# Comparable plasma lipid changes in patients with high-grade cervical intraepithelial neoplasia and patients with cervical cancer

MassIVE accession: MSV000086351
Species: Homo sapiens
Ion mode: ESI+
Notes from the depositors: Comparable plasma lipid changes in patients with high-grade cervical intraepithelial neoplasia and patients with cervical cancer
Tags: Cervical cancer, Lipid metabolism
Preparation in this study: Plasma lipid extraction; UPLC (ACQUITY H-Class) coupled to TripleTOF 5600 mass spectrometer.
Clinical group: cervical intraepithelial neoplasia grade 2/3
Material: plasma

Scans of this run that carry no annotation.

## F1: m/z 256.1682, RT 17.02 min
(84.0808 : 109)
(127.0899 : 109)
(133.0810 : 109)
(239.1388 : 277)
(239.1497 : 999)
(239.1541 : 445)
(239.1781 : 54)
(240.0836 : 54)
(240.2675 : 54)
(256.1657 : 331)

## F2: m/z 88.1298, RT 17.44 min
(88.1104 : 157)
(88.1118 : 490)
(88.1131 : 999)
(88.1144 : 918)
(88.1157 : 365)

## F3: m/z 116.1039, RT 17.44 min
(72.0818 : 51)
(74.0989 : 999)

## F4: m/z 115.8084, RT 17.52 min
(72.0844 : 52)
(74.0979 : 999)

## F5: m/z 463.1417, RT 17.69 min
(179.0253 : 383)
(430.0909 : 458)
(446.1069 : 534)
(446.1158 : 691)
(446.1218 : 999)
(463.1421 : 766)

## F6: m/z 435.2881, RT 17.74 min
(161.9963 : 392)
(179.0178 : 392)
(179.0292 : 607)
(377.1389 : 392)
(377.2047 : 607)
(435.2874 : 999)

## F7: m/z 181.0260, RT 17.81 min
(122.9701 : 263)
(122.9733 : 327)
(122.9795 : 327)
(139.9665 : 263)
(139.9949 : 653)
(164.0006 : 525)
(181.0256 : 999)

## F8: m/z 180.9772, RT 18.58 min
(98.9739 : 614)
(98.9767 : 489)
(98.9823 : 229)
(98.9851 : 125)
(139.9981 : 489)
(140.0032 : 999)
(180.9760 : 593)

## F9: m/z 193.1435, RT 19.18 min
(57.0352 : 51)
(59.0512 : 307)
(59.0566 : 154)
(117.0914 : 410)
(175.1504 : 102)
(175.9872 : 154)
(193.1466 : 999)
